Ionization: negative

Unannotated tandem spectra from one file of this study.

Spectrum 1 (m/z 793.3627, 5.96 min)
strong (>30%): 78.9578 152.9946
medium (5-30%): 61.9870 110.0220 171.0049 304.2776 568.8627
weak (<5%): 163.1949 163.2119

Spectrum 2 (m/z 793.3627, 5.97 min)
strong (>30%): 78.9576
medium (5-30%): 96.9678 152.9943

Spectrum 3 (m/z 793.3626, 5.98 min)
strong (>30%): 78.9577 152.9946
medium (5-30%): 96.9682 171.0050

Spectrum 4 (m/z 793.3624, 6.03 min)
strong (>30%): 78.9577 152.9943
medium (5-30%): 116.9446 171.0051 175.8211 269.8513 304.2908 327.1733 689.5477 732.5439

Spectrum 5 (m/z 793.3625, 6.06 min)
strong (>30%): 78.9576
medium (5-30%): 152.9945

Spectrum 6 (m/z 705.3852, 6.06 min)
strong (>30%): 60.1871 221.2758

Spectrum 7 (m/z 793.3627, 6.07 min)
strong (>30%): 78.9576 152.9948
medium (5-30%): 60.0481 171.0049 304.2904 358.0099 531.9045 571.4348 756.1725

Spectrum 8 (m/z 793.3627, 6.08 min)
strong (>30%): 78.9577
medium (5-30%): 152.9944

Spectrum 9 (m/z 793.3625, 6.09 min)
strong (>30%): 78.9577 152.9948
medium (5-30%): 116.9112 171.0050 304.2781 555.5882 583.1840 609.7009

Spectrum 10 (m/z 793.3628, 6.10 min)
strong (>30%): 78.9577 152.9945
medium (5-30%): 221.2598 221.2816 437.2790 549.0979
weak (<5%): 90.9104 172.1974

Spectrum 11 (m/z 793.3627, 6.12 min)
strong (>30%): 78.9577 152.9947
medium (5-30%): 111.0819 129.9349 171.0060 304.2826 434.0669 603.0375 622.9597 719.0401

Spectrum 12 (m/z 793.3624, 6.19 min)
strong (>30%): 78.9576
medium (5-30%): 96.9679 152.9946 603.0317
weak (<5%): 221.2739 674.8401

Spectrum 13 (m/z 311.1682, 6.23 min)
strong (>30%): 185.0056
medium (5-30%): 183.0109 184.0147 199.0232 221.2729
weak (<5%): 259.0443

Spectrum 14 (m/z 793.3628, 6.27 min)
strong (>30%): 78.9577 152.9948
medium (5-30%): 131.0665 221.2737 296.2236

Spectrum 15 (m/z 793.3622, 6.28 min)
strong (>30%): 78.9576 152.9944
medium (5-30%): 67.9987 259.7198 304.2784 526.5839 710.7829

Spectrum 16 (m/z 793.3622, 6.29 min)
strong (>30%): 78.9577 152.9942
medium (5-30%): 171.0052 204.9000 261.2371 518.9241 620.7936

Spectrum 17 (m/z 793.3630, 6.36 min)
strong (>30%): 78.9576 152.9951
medium (5-30%): 90.0655 221.2715 347.2614 542.8860

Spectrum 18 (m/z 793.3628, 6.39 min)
strong (>30%): 78.9576 152.9946
medium (5-30%): 194.0667 221.2700 479.1612 574.7803
